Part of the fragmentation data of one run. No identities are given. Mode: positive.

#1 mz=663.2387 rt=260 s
* 325.9906  12
* 342.8640  100
* 374.8651  8
* 391.9312  6
* 396.4601  7
* 410.9827  9
* 438.9904  19
* 485.3036  7
* 495.0843  14
* 496.1466  11
* 551.1365  9
* 587.1154  8
* 600.8657  19
* 601.5222  15
* 607.2551  49
* 608.1908  13
* 608.5237  11
* 619.9596  17
* 624.8659  10
* 634.4900  7
* 644.1630  12
* 645.1149  6

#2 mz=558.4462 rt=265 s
* 411.8924  4
* 442.8250  5
* 456.8940  6
* 468.9688  3
* 469.9248  100
* 470.8932  43
* 471.8936  16
* 477.9294  4
* 481.8746  6
* 495.8996  9
* 496.9419  8
* 513.0634  4
* 513.9819  29
* 514.9586  60
* 515.9907  17
* 521.9243  3
* 525.9603  4
* 536.9966  3
* 539.9083  13
* 540.1358  4
* 540.9796  16
* 541.9644  11

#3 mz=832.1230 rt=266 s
* 337.8345  3
* 470.9001  4
* 491.8261  4
* 499.0457  3
* 518.0266  3
* 535.9055  7
* 543.0376  2
* 555.8678  3
* 556.0730  3
* 557.9539  100
* 558.2559  3
* 558.9774  36
* 559.9529  23
* 560.9263  5
* 562.0490  3
* 563.1099  5
* 576.8955  3
* 578.0386  8
* 578.9392  8
* 579.9624  19
* 580.9366  5
* 581.1326  3

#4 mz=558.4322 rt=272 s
* 411.8341  5
* 442.8176  4
* 456.9418  3
* 457.9275  3
* 469.9018  100
* 470.8798  41
* 471.8691  4
* 481.8511  10
* 495.8987  9
* 496.8811  5
* 513.9138  23
* 514.0787  4
* 514.9412  19
* 515.9915  4
* 521.9187  3
* 522.9045  3
* 523.8963  3
* 537.7723  4
* 539.9293  20
* 540.2363  3
* 540.9324  9
* 541.9651  4

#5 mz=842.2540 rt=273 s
* 527.8942  3
* 528.9147  3
* 534.9287  3
* 543.9281  3
* 556.9357  3
* 557.9751  100
* 558.4121  3
* 558.9518  21
* 559.1445  4
* 572.0225  5
* 573.0312  4
* 587.9473  2
* 588.9623  5
* 589.3503  3
* 590.0333  59
* 590.3663  4
* 591.0267  19
* 592.9833  3
* 638.1472  3
* 797.3210  5
* 807.3177  3
* 824.1405  5

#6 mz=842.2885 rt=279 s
* 527.7458  14
* 540.0239  18
* 555.9695  7
* 557.8209  16
* 558.0464  7
* 558.9685  39
* 573.0408  18
* 574.2134  8
* 574.9994  100
* 576.0455  93
* 577.0015  70
* 578.8318  11
* 610.6780  7
* 762.7114  15
* 777.9679  10
* 805.4284  9
* 805.9290  12
* 806.3348  7
* 823.3336  12
* 823.7409  17
* 825.2372  17
* 825.5266  11

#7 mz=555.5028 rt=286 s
* 288.8578  86
* 290.9164  63
* 323.8335  12
* 333.3203  23
* 334.8027  30
* 385.7104  19
* 417.0531  52
* 467.9073  46
* 494.9546  9
* 503.0515  20
* 512.8665  64
* 521.1371  4
* 522.8919  9
* 524.8032  83
* 527.9915  56
* 535.9551  13
* 537.9924  100
* 538.3515  6
* 539.0228  52
* 542.2078  25

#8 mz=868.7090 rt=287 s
* 396.1273  8
* 397.1332  8
* 615.0319  13
* 615.2175  8
* 688.7666  10
* 722.3367  26
* 722.5573  9
* 723.1559  7
* 723.4039  22
* 738.0842  11
* 805.3692  8
* 823.9611  8
* 831.0845  9
* 831.9604  8
* 849.4346  10
* 850.4614  100
* 850.7133  11
* 850.9937  11
* 851.4324  58
* 851.6047  8
* 852.2437  11
* 852.4164  11

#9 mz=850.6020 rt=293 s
* 277.0847  5
* 364.1005  26
* 365.2282  11
* 378.1914  5
* 379.1400  17
* 380.1320  10
* 396.0641  16
* 397.1068  14
* 427.0217  5
* 522.0535  6
* 578.1469  5
* 627.3975  7
* 704.3658  100
* 704.5587  11
* 705.3846  41
* 706.4485  14
* 706.6141  6
* 707.3344  10
* 768.7138  6
* 786.3344  5
* 831.1501  6
* 834.4977  6

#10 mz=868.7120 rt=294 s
* 381.1087  7
* 398.1647  26
* 512.8778  9
* 513.0916  6
* 514.0271  6
* 547.0880  6
* 583.8811  7
* 599.0130  7
* 663.0911  5
* 706.3471  35
* 707.3605  23
* 708.4166  7
* 722.4164  42
* 722.8967  6
* 723.3575  21
* 849.2871  8
* 849.9733  15
* 850.4275  100
* 850.5656  7
* 851.5435  49
* 866.5095  7
* 868.7059  33

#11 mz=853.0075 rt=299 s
* 380.2675  3
* 398.1674  30
* 399.1683  14
* 400.2451  2
* 560.2425  3
* 561.2654  2
* 706.4365  100
* 706.6218  9
* 707.4076  74
* 708.3961  21
* 709.4512  2

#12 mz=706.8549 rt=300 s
* 366.2048  3
* 380.0764  4
* 381.1604  2
* 398.1439  68
* 399.1459  12
* 560.2664  100
* 560.4689  5
* 561.2725  40
* 562.2698  7

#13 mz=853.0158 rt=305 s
* 398.1460  33
* 399.1588  17
* 399.3316  2
* 560.3398  2
* 706.4001  100
* 707.4123  84
* 707.7502  3
* 708.3948  19
* 708.6178  4
* 709.3372  4

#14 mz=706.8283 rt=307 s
* 380.0814  8
* 381.0681  5
* 398.1521  55
* 399.1512  12
* 400.1823  3
* 560.2673  100
* 561.2966  43
* 562.2614  9
* 645.2379  4

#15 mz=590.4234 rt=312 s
* 447.8607  4
* 451.8975  2
* 465.9053  3
* 466.9227  3
* 469.8896  2
* 479.9207  4
* 480.8298  3
* 487.9156  3
* 509.9262  37
* 510.9456  14
* 511.9392  4
* 527.9457  38
* 528.9655  18
* 529.9061  4
* 531.9535  3
* 546.9539  3
* 553.9269  41
* 554.9667  14
* 555.9080  6
* 571.9784  100
* 572.9525  31
* 573.9610  5

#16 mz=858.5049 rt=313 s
* 547.0295  3
* 573.0042  2
* 574.0183  2
* 574.9835  4
* 588.0138  6
* 589.0289  8
* 589.9971  100
* 590.9724  41
* 591.7124  2
* 601.9961  2
* 604.0271  15
* 604.9553  5
* 838.7563  4
* 839.0333  5
* 840.2225  3

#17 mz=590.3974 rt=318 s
* 310.8665  9
* 336.8340  11
* 466.9000  8
* 495.9488  14
* 497.7409  7
* 500.8657  9
* 509.8597  34
* 526.1158  7
* 527.9628  48
* 532.3021  8
* 541.9183  10
* 553.8585  18
* 554.9587  12
* 555.2939  8
* 556.9470  8
* 571.1720  17
* 571.4982  18
* 571.9381  100
* 572.2196  27
* 572.9274  24
* 573.9749  22
* 588.4064  14

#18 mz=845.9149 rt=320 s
* 439.0355  12
* 492.0820  16
* 513.1454  13
* 561.1468  12
* 578.1592  20
* 580.9408  12
* 590.0367  100
* 592.1533  22
* 595.1796  11
* 606.1438  14
* 622.4282  13
* 745.1277  14
* 768.2094  18
* 778.0306  16
* 783.5464  13
* 790.8666  17
* 810.4022  15
* 826.3173  36
* 827.2173  48
* 827.3513  16
* 827.6496  12
* 828.2944  22

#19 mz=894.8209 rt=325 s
* 515.1251  64
* 517.0449  52
* 598.9906  44
* 601.6475  50
* 623.0477  49
* 625.0135  46
* 639.0705  49
* 641.0544  54
* 715.9910  48
* 734.3787  61
* 771.1157  50
* 787.2549  55
* 799.7135  53
* 830.1945  85
* 834.4925  100
* 848.0219  46
* 863.6801  44
* 875.0982  68
* 875.5142  79
* 876.3185  47
* 878.6179  45
* 894.8148  42

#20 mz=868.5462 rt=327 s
* 517.1009  10
* 597.0031  19
* 612.1488  10
* 613.0472  15
* 614.1409  18
* 615.0140  61
* 615.2025  33
* 616.0980  23
* 617.1982  14
* 618.1710  11
* 626.9920  10
* 639.8122  14
* 709.2723  12
* 722.3994  32
* 822.4095  11
* 836.4292  64
* 837.4114  34
* 849.2509  14
* 850.4548  100
* 851.5380  49
* 852.4880  53
* 866.4774  35

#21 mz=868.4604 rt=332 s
* 377.0667  48
* 457.8956  71
* 547.1475  55
* 613.0540  46
* 614.0568  100
* 614.9956  91
* 618.1805  38
* 696.6830  51
* 722.4710  36
* 739.1163  35
* 786.2888  44
* 804.2965  39
* 805.0170  47
* 809.0980  55
* 836.0530  42
* 849.0741  37
* 849.3685  89
* 850.0306  74
* 850.2733  82
* 850.4310  46
* 851.1318  53
* 851.4285  75

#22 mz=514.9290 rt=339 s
* 174.1249  8
* 226.8663  9
* 316.8964  14
* 344.0103  14
* 344.9289  16
* 355.8969  10
* 387.0424  100
* 387.8119  14
* 387.9841  13
* 403.0161  46
* 405.0488  12
* 410.9904  12
* 417.0529  21
* 426.8291  16
* 442.9209  22
* 443.9905  7
* 454.9283  24
* 469.0537  10
* 477.0030  23
* 483.0836  22
* 495.1066  32
* 497.1539  10

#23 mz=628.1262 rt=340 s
* 368.9944  18
* 373.1010  22
* 414.9696  18
* 451.8030  19
* 503.9280  23
* 505.3654  21
* 521.8656  20
* 537.9904  39
* 548.1713  19
* 552.0816  21
* 556.9955  31
* 564.1329  40
* 565.1237  43
* 566.1750  36
* 593.0903  20
* 597.0873  30
* 602.7764  37
* 608.2076  100
* 609.0978  69
* 609.9897  28
* 610.1556  18
* 611.1307  37

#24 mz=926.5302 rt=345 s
* 446.0633  15
* 469.0936  4
* 486.0727  12
* 487.1160  8
* 504.1131  14
* 524.1790  5
* 526.2001  5
* 542.1396  11
* 544.1516  16
* 545.2062  5
* 560.1470  30
* 560.3875  9
* 561.1715  11
* 562.1588  100
* 563.1396  32
* 628.2240  5
* 629.2627  14
* 654.2138  8
* 670.2211  4
* 672.2681  16
* 673.2319  11
* 908.0854  4

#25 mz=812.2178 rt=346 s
* 483.0480  4
* 500.0837  2
* 500.9886  3
* 510.1394  3
* 511.1027  3
* 511.9593  2
* 522.0211  3
* 538.0090  7
* 539.1102  2
* 540.0765  33
* 541.0549  10
* 542.1168  6
* 556.0590  25
* 557.0792  13
* 558.0369  100
* 558.3987  2
* 558.5600  2
* 559.0115  28
* 560.1230  15
* 561.0804  6
* 792.2007  3
* 793.2019  4

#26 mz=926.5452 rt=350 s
* 436.9650  24
* 438.8563  19
* 470.9396  19
* 503.9012  15
* 515.1458  15
* 519.1151  17
* 526.0522  25
* 527.0315  15
* 543.1428  18
* 544.0190  15
* 545.1838  18
* 560.0664  26
* 561.0996  100
* 562.1531  61
* 563.0677  39
* 629.1581  22
* 670.2343  22
* 671.1053  19
* 672.2003  19
* 677.1661  21
* 908.3024  32
* 909.4246  16

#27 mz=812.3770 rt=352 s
* 247.0532  12
* 501.0140  15
* 521.0414  12
* 521.9592  15
* 540.0756  46
* 542.0026  18
* 543.0436  15
* 554.9052  30
* 555.8582  28
* 556.0821  40
* 557.0256  51
* 558.0383  100
* 559.0789  70
* 561.0437  44
* 677.1896  14
* 791.0695  15
* 792.8933  23
* 793.1788  39
* 793.4952  14
* 794.1901  36
* 794.4325  38
* 795.3559  15

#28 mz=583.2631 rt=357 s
* 175.1155  10
* 249.8655  9
* 328.7715  6
* 418.3670  11
* 424.9031  100
* 425.8521  29
* 438.9427  7
* 449.0218  10
* 454.9902  6
* 456.8653  6
* 462.9600  5
* 467.1474  21
* 475.0318  5
* 476.8604  13
* 495.9284  12
* 502.8973  8
* 518.9882  11
* 520.1594  6
* 543.2719  10
* 547.1162  10
* 566.0239  9
* 574.2723  6

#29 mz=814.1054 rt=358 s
* 514.0087  17
* 522.0252  20
* 522.9315  17
* 524.0278  34
* 540.0543  37
* 542.1100  75
* 543.1361  35
* 544.1682  16
* 558.0045  75
* 559.0879  48
* 560.1022  100
* 560.3242  19
* 560.6278  19
* 561.0873  64
* 562.0099  18
* 563.0090  23
* 625.8995  17
* 742.0946  18
* 754.1841  24
* 756.3036  18
* 795.3342  21
* 797.1658  20

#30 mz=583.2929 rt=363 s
* 406.9101  3
* 424.9213  100
* 425.9078  24
* 426.8726  7
* 438.8665  6
* 448.8545  4
* 473.0173  3
* 476.8477  4
* 478.8929  3
* 480.8799  5
* 502.9750  6
* 504.9510  5
* 505.9804  4
* 518.9894  4
* 520.9939  4
* 530.0585  3
* 531.0491  4
* 546.9705  13
* 549.0501  22
* 565.0123  13
* 566.0063  5
* 567.0300  8

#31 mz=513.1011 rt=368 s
* 317.0027  12
* 333.9294  3
* 384.7378  3
* 384.9315  5
* 387.0147  100
* 388.0016  35
* 388.9377  6
* 402.9072  20
* 410.9325  3
* 418.9434  4
* 425.8969  4
* 428.9592  2
* 439.0221  3
* 442.9821  10
* 450.9283  6
* 455.0246  6
* 464.0841  3
* 467.5218  6
* 493.0417  8
* 494.8989  7
* 496.2719  3
* 497.1114  3

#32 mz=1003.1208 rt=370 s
* 387.0457  5
* 495.1180  8
* 497.1147  16
* 511.0995  71
* 512.0815  17
* 513.1184  100
* 514.1030  20
* 515.0455  6
* 527.1844  11
* 528.0902  11
* 529.0991  20
* 531.2341  4
* 545.1841  5
* 751.1346  5
* 929.1758  4
* 930.6441  4
* 939.3858  4
* 944.3745  5
* 983.3096  8
* 984.5592  16
* 985.3317  11
* 986.3251  4

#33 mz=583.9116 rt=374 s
* 424.9028  60
* 425.9059  13
* 426.8181  8
* 451.0871  3
* 464.8946  3
* 478.9428  9
* 481.0191  4
* 495.9284  3
* 503.0673  3
* 504.9195  3
* 506.9668  4
* 518.9698  6
* 521.0170  5
* 522.9854  3
* 531.0490  3
* 547.0687  9
* 549.0687  16
* 563.9887  4
* 565.0439  13
* 566.0291  7
* 567.0522  100
* 568.1321  2

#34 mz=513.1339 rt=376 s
* 267.0219  25
* 274.8344  16
* 325.0530  19
* 384.9546  14
* 387.0973  45
* 392.9905  19
* 403.0350  52
* 403.9926  35
* 408.2588  26
* 422.8757  30
* 424.8687  31
* 450.9999  21
* 452.9625  29
* 454.3352  16
* 464.8658  31
* 477.0840  16
* 479.9527  35
* 483.1268  48
* 493.1250  26
* 493.2739  16
* 496.1473  100
* 500.3363  13

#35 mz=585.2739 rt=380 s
* 424.9262  7
* 465.0210  3
* 478.9712  19
* 480.0075  4
* 503.0372  3
* 507.0115  6
* 508.0302  2
* 531.0573  2
* 549.0568  11
* 550.0405  5
* 567.0799  100
* 568.0297  36
* 569.0305  5

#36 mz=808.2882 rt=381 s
* 497.9536  7
* 498.9608  8
* 501.0950  11
* 537.8611  10
* 538.0748  23
* 539.0062  12
* 540.1001  38
* 541.1434  9
* 554.1113  8
* 555.2197  9
* 556.0963  100
* 557.1096  57
* 558.0966  82
* 558.5790  8
* 559.0615  33
* 576.3469  9
* 762.3251  11
* 788.4739  16
* 789.2341  11
* 790.3215  10
* 791.0702  8
* 791.4384  12

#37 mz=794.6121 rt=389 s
* 482.0910  6
* 500.0792  16
* 501.0961  13
* 502.0825  5
* 512.1138  5
* 522.0800  10
* 523.1029  6
* 524.0934  17
* 525.1268  4
* 530.1234  14
* 540.1173  11
* 541.0964  5
* 542.1444  13
* 556.1469  9
* 557.1176  3
* 558.1450  100
* 559.1343  36
* 578.3641  4
* 581.1201  3
* 581.5845  4
* 644.2085  4
* 776.3195  4

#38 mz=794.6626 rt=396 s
* 483.0400  24
* 500.1014  20
* 502.1816  16
* 540.0487  42
* 541.0712  24
* 541.5541  15
* 542.0348  20
* 558.0857  100
* 559.2098  19
* 620.0531  22
* 645.1484  16
* 730.3200  22
* 731.3312  19
* 733.4283  13
* 747.3706  13
* 749.2873  17
* 759.1340  14
* 775.2996  20
* 776.1267  49
* 776.4799  25
* 777.1716  46
* 778.2994  24

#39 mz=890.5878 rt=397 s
* 537.9571  6
* 620.0433  3
* 620.9672  20
* 621.9196  5
* 623.0346  9
* 636.9407  2
* 638.0223  8
* 638.9670  12
* 639.1183  3
* 640.9514  14
* 641.9958  3
* 643.0056  4
* 772.2441  2
* 814.1976  4
* 832.2800  4
* 833.2311  4
* 854.1850  4
* 855.2395  3
* 871.1871  27
* 872.1700  100
* 873.1957  45
* 874.1746  7

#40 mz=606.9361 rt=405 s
* 256.8658  8
* 369.8502  6
* 446.9060  24
* 447.9679  6
* 448.8442  13
* 467.0535  5
* 500.9222  100
* 501.0874  25
* 501.9457  23
* 503.0122  10
* 526.9557  91
* 527.9908  30
* 543.0380  7
* 545.0475  17
* 547.0236  29
* 547.9635  6
* 549.3438  6
* 570.8925  6
* 586.9940  13
* 588.0718  13
* 589.0312  22
* 590.0944  9

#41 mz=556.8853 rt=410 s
* 319.9512  3
* 457.1222  100
* 458.0965  45
* 459.0921  10
* 473.0759  2
* 473.5224  3
* 475.4198  4
* 493.9908  3
* 495.9227  3
* 511.1608  2
* 522.0834  2
* 523.0848  3
* 534.8058  4
* 538.0481  2
* 539.0677  4
* 539.9655  3

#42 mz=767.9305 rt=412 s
* 373.9652  6
* 435.8634  15
* 494.1113  55
* 495.1308  14
* 512.1040  47
* 513.0796  15
* 517.0201  6
* 528.0757  14
* 529.0034  12
* 529.3315  6
* 545.9978  11
* 559.1883  6
* 579.0706  100
* 598.1639  10
* 638.1797  15
* 639.2465  12
* 656.2070  7
* 657.1472  8
* 720.3643  7
* 748.3201  21
* 749.2983  25
* 750.3906  10

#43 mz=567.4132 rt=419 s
* 424.9060  32
* 425.9846  13
* 426.9042  33
* 427.9186  7
* 450.9339  6
* 464.9616  21
* 465.9557  7
* 466.9635  6
* 478.9637  34
* 479.9871  16
* 480.9014  6
* 488.9928  7
* 503.0043  24
* 505.0342  10
* 506.9853  48
* 507.9618  16
* 508.9850  6
* 530.9984  33
* 532.0076  15
* 549.0134  100
* 550.0067  32
* 551.0009  8

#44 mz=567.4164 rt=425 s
* 424.9598  100
* 425.9544  30
* 426.9273  81
* 427.9311  24
* 460.9682  6
* 464.9730  36
* 465.9586  13
* 466.9739  8
* 479.0152  47
* 480.0132  12
* 480.9779  9
* 488.9764  25
* 489.9658  9
* 503.0388  24
* 504.0561  8
* 505.0358  13
* 506.9958  80
* 508.0309  26
* 521.0070  7
* 531.0233  20
* 549.0269  72
* 550.0281  25

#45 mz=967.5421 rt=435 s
* 400.1051  27
* 495.0320  73
* 497.0807  19
* 645.1926  25
* 652.0530  18
* 681.0851  24
* 719.5329  16
* 721.0850  24
* 749.3970  23
* 756.2717  21
* 806.1167  16
* 897.4149  27
* 922.2836  27
* 924.3348  100
* 930.3078  37
* 931.2991  37
* 932.3751  26
* 937.3369  16
* 948.4199  73
* 949.1620  41
* 950.2972  59
* 951.5538  19

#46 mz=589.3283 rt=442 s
* 368.8973  7
* 446.9444  31
* 448.8218  100
* 449.8183  34
* 450.8340  8
* 453.1587  7
* 454.8065  10
* 469.0562  10
* 476.9904  7
* 487.3031  7
* 508.9577  6
* 525.7413  9
* 526.1040  12
* 526.8578  9
* 527.0118  7
* 552.9354  8
* 553.1716  9
* 560.1436  6
* 570.1346  7
* 570.9965  64
* 571.3595  14
* 572.0604  49

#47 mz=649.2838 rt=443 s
* 235.0531  28
* 382.0352  29
* 413.4908  43
* 496.0244  32
* 508.9597  28
* 515.0157  51
* 527.0537  32
* 533.6163  59
* 541.0988  31
* 548.0410  46
* 559.1826  64
* 567.0725  73
* 568.1809  92
* 584.9594  27
* 591.0331  100
* 606.1797  27
* 613.4594  31
* 615.1489  27
* 629.3388  58
* 630.4593  33
* 631.2886  51
* 646.2715  27

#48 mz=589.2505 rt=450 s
* 206.9594  8
* 240.8659  8
* 420.0216  13
* 444.8051  8
* 446.8107  58
* 447.0213  17
* 447.9068  22
* 448.8626  27
* 449.7810  8
* 455.1471  15
* 469.7406  8
* 486.8343  8
* 489.0749  11
* 526.3031  20
* 527.0723  14
* 543.1781  8
* 570.0237  21
* 570.1888  21
* 570.9838  100
* 571.1704  13
* 571.9323  34
* 572.1559  23

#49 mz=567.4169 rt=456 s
* 424.9132  56
* 425.9312  16
* 426.8691  17
* 444.8620  7
* 450.9310  7
* 464.9523  65
* 465.9687  17
* 466.9780  8
* 478.9620  45
* 479.9989  13
* 489.0063  7
* 502.9878  40
* 503.9982  14
* 505.0227  10
* 507.0129  72
* 507.9916  19
* 521.0476  7
* 531.0303  39
* 531.9756  11
* 549.0349  100
* 550.0117  23
* 551.0045  6

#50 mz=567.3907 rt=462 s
* 398.9492  4
* 424.9113  60
* 425.9041  14
* 426.8785  6
* 451.0161  4
* 464.9380  100
* 465.9429  32
* 466.9459  5
* 478.9532  19
* 479.9417  7
* 502.9995  15
* 503.9779  8
* 504.9924  4
* 506.9915  45
* 508.0303  10
* 508.9834  3
* 521.0497  4
* 531.0062  18
* 531.9938  5
* 549.0198  86
* 550.0319  29
* 551.0643  6

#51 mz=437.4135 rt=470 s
* 213.1774  13
* 240.9521  15
* 248.9906  15
* 266.9805  27
* 280.9623  21
* 282.9850  32
* 284.0349  18
* 293.0841  18
* 296.9909  10
* 302.9439  100
* 304.0261  8
* 347.0531  18
* 353.0214  11
* 392.0218  14
* 393.1781  17
* 401.0225  32
* 403.1780  13
* 405.7799  9
* 417.0041  18
* 418.1149  25
* 418.9220  18
* 420.9653  11

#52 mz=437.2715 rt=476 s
* 185.0218  38
* 189.0219  18
* 242.9901  11
* 249.0543  12
* 252.8651  21
* 258.8034  27
* 260.9283  20
* 281.9280  23
* 283.0515  14
* 284.0732  19
* 294.9648  15
* 302.8274  100
* 304.9608  27
* 348.9901  13
* 362.9319  12
* 366.9282  19
* 368.8655  29
* 380.9283  29
* 389.1157  22
* 417.0814  46
* 418.0651  49
* 420.0844  23

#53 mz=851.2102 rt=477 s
* 318.1585  13
* 319.1396  3
* 409.0866  5
* 410.0936  4
* 411.0427  3
* 436.9805  100
* 437.9839  12
* 463.1077  4
* 706.4071  2
* 813.4406  3
* 814.1777  3
* 815.2698  3
* 816.4694  2
* 831.2866  4
* 831.5381  2
* 832.2383  3
* 833.4040  6
* 834.3555  3

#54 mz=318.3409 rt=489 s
* 124.0825  4
* 135.1144  4
* 246.9593  8
* 249.9282  9
* 253.0695  3
* 265.0512  2
* 269.9908  7
* 270.2550  3
* 280.1781  11
* 282.1168  55
* 282.3531  10
* 282.8065  4
* 283.0692  9
* 298.0840  4
* 298.9037  5
* 299.0554  3
* 300.1066  100
* 301.0995  23

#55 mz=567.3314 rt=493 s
* 424.8636  4
* 426.8061  3
* 427.9189  3
* 464.9445  5
* 478.9198  4
* 503.0221  2
* 507.0220  5
* 530.9823  12
* 531.9794  6
* 548.0590  3
* 549.0062  100
* 550.0747  30
* 551.0737  8

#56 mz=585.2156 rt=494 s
* 328.0897  2
* 349.8667  2
* 424.9259  3
* 438.9467  2
* 439.9594  2
* 465.1146  2
* 465.9794  4
* 478.9677  10
* 503.9936  2
* 520.0530  3
* 524.1160  3
* 548.3346  2
* 549.1207  6
* 551.3738  3
* 566.2932  3
* 567.0580  100
* 568.0554  35
* 569.0698  7
* 569.9574  5
* 571.0719  2

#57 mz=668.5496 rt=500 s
* 333.2405  6
* 430.9284  13
* 533.0222  8
* 547.1806  12
* 591.1117  18
* 606.2683  25
* 622.2911  6
* 623.2150  6
* 623.4231  10
* 624.2668  100
* 625.2043  34
* 626.0925  9
* 626.2756  6
* 626.7198  7
* 632.3027  9
* 633.3671  7
* 646.5233  20
* 649.1588  7
* 650.3961  29
* 651.2975  12
* 652.4328  7
* 664.6784  7

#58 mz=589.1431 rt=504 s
* 172.0530  16
* 280.9907  19
* 314.9902  30
* 420.9944  24
* 437.0219  18
* 439.0429  49
* 448.9595  15
* 454.9876  19
* 470.1922  25
* 498.1780  30
* 508.0853  19
* 545.7242  23
* 546.9023  25
* 550.9974  20
* 553.0787  27
* 569.0396  18
* 569.4037  33
* 569.9725  19
* 570.2985  75
* 571.0780  100
* 572.0483  40
* 582.0219  30

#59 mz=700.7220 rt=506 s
* 282.1346  4
* 447.1125  3
* 472.1472  3
* 494.0222  2
* 512.2114  2
* 531.1780  3
* 575.0731  3
* 589.9944  2
* 634.3937  3
* 646.5500  3
* 654.0690  4
* 656.2563  3
* 658.3753  2
* 664.5632  16
* 665.5395  8
* 666.3302  2
* 681.3703  3
* 682.6060  100
* 682.9317  4
* 683.6144  53
* 684.5538  7
* 684.8732  2

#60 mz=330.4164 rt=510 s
* 124.9266  3
* 173.0217  7
* 215.0529  7
* 256.1707  8
* 257.0215  7
* 283.1548  8
* 294.1103  58
* 295.1791  10
* 300.1495  7
* 312.1382  100
* 313.1346  27
* 313.8482  5

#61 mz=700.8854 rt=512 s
* 300.1302  3
* 329.7944  3
* 330.1129  8
* 331.0924  5
* 351.0914  4
* 352.0139  3
* 354.1109  2
* 362.0382  3
* 589.0651  10
* 619.9931  3
* 646.5258  5
* 647.5238  3
* 663.1431  2
* 664.5260  14
* 665.5892  8
* 681.3048  5
* 682.6481  100
* 683.1963  6
* 683.6340  43
* 684.2191  3
* 684.5652  9
* 684.8394  3

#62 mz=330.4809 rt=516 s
* 116.0214  26
* 149.9240  5
* 154.8619  5
* 282.0533  20
* 294.1415  48
* 312.1476  100
* 313.0549  23

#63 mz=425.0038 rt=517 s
* 123.9905  14
* 171.0151  21
* 186.8947  15
* 200.0531  11
* 223.0343  14
* 262.9730  14
* 265.0621  24
* 266.0138  21
* 271.9872  14
* 272.9905  12
* 280.8656  15
* 300.9925  12
* 303.0186  12
* 305.0634  12
* 335.0721  19
* 338.8969  12
* 354.9888  17
* 365.0771  17
* 404.9717  13
* 406.0312  61
* 407.1130  100
* 408.0095  19

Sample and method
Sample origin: Fungi
MS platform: amaZon X
Preparation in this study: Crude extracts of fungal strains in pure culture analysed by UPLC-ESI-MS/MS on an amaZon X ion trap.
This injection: setting: root endosphere isolate; method: UPLC-ESI-MS/MS, amaZon X; material: crude extract of pure fungal culture
Data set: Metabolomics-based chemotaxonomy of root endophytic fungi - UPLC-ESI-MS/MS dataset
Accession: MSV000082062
